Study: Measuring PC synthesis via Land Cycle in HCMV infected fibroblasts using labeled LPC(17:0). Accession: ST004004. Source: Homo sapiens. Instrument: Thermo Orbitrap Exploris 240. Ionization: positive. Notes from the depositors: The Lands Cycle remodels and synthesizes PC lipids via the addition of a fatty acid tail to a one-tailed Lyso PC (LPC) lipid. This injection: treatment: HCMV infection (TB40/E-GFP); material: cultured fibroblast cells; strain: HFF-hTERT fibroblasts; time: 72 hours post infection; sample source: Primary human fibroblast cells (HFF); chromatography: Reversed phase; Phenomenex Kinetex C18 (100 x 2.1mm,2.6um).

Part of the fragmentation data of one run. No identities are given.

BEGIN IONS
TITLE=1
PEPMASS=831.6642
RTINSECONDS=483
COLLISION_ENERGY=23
184.0732 100
831.6631 29
END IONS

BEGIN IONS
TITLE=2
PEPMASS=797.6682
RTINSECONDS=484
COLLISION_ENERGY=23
184.0731 100
185.0768 12
264.2683 7
265.2718 4
599.5949 5
614.5186 5
617.6052 9
656.5688 12
738.5077 8
779.6583 8
END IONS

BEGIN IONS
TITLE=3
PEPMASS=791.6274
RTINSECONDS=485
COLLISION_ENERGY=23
184.0732 100
185.0768 20
186.0777 12
606.5536 9
791.6298 29
END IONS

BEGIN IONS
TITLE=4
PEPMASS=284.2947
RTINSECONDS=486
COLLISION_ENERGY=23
284.2945 100
END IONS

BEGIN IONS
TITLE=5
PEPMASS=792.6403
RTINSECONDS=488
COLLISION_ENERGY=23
184.0732 100
792.6365 10
END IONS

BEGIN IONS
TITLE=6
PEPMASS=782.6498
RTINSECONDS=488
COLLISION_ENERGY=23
164.0084 8
184.0733 100
185.0770 13
597.5693 6
641.5471 7
723.5338 30
739.5242 8
782.6563 13
END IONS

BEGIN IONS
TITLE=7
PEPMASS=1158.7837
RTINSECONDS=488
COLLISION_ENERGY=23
1158.7842 100
END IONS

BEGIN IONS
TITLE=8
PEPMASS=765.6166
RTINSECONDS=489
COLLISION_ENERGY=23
102.1277 4
184.0732 100
624.5964 7
765.6190 23
END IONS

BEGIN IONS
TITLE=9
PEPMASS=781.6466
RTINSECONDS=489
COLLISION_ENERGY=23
184.0731 100
185.0768 7
596.5657 6
781.6461 26
END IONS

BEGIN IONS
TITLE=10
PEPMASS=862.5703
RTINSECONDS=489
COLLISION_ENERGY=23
164.0086 9
184.0733 28
361.2737 100
364.2611 19
389.2697 4
502.2946 6
509.2268 15
552.2690 54
775.5217 8
794.5916 6
804.5518 10
816.5189 9
END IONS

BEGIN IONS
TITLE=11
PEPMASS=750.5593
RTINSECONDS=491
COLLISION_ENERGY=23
88.1120 100
184.0732 6
607.3903 11
663.4531 16
END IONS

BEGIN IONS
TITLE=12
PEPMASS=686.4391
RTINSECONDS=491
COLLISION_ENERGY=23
355.0701 1
357.0675 1
359.0280 1
361.0264 1
429.0883 1
430.0896 1
431.0869 2
686.4380 100
END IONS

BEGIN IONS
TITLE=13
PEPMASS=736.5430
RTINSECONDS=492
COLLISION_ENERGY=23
184.0733 25
185.0768 5
551.3279 18
607.3904 69
663.4529 100
664.4567 5
736.5364 8
END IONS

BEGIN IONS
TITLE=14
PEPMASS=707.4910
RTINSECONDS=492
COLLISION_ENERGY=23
76.8794 7
114.9145 7
174.8004 7
184.0739 23
185.0770 8
518.1660 8
551.3278 19
566.5594 45
607.3891 50
663.4540 100
707.4880 46
END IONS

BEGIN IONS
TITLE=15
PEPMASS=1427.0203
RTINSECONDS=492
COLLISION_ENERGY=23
447.2536 5
466.0465 5
607.3891 24
640.6168 5
663.4537 100
664.4504 6
685.4354 8
764.5734 75
1255.4550 5
1280.9994 5
END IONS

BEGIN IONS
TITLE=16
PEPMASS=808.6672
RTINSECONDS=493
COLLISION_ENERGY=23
184.0732 100
185.0769 12
808.6641 39
END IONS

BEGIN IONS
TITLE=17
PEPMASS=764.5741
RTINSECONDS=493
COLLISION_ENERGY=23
102.1277 46
103.1310 17
184.0733 100
185.0769 7
264.2686 21
265.2722 10
278.2839 4
582.5497 10
587.5951 10
605.6063 5
610.4003 6
665.4600 4
666.4631 10
END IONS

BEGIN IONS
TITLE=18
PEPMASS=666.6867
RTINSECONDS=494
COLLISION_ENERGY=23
102.1277 10
281.2953 5
299.3053 5
496.2698 5
497.2719 11
498.2748 14
552.3312 7
553.3350 37
554.3378 61
565.5664 47
609.3975 29
610.4005 100
611.4020 4
END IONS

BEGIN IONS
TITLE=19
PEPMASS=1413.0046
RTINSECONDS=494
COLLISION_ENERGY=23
164.0251 26
219.0037 27
256.8206 25
311.1282 24
407.0362 27
431.1886 25
610.6522 29
642.0328 31
663.4545 100
685.4335 37
750.5550 58
994.1653 35
END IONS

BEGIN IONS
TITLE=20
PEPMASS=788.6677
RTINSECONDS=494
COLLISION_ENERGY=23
184.0731 100
END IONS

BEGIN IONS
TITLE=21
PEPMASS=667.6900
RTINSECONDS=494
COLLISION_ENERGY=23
102.1277 22
281.2950 6
299.3059 8
309.3266 6
310.3303 6
327.3366 6
498.2743 6
553.3331 7
554.3383 23
555.3402 26
565.5663 19
566.5696 100
610.4007 17
611.4034 45
END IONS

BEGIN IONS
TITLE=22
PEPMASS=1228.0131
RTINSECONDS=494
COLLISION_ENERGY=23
281.2953 9
282.2790 4
299.3054 11
309.3260 11
310.3101 5
327.3368 12
565.5662 100
566.5703 6
END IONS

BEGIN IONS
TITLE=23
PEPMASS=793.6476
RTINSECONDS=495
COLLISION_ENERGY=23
184.0731 100
264.2686 4
793.6492 26
END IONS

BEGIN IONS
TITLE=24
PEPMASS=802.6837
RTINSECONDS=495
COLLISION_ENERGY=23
184.0732 100
END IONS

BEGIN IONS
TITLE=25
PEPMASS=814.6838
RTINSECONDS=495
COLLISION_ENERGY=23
184.0732 100
185.0770 5
END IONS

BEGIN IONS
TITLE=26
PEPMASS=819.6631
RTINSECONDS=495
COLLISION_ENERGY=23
184.0732 100
819.6639 26
END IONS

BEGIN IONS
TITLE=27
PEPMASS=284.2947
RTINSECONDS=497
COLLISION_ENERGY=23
284.2946 100
END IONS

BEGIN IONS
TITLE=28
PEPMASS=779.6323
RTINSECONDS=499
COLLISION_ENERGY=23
184.0732 100
779.6360 24
END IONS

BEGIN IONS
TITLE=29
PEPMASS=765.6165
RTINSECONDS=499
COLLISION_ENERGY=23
102.1277 7
184.0732 100
765.6163 25
END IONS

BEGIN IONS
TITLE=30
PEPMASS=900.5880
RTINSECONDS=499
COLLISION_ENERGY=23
164.0083 4
184.0737 5
378.2764 15
385.2737 100
413.2686 5
509.2267 6
552.2692 34
553.2693 8
554.2766 5
621.5241 6
776.5941 4
832.6650 15
END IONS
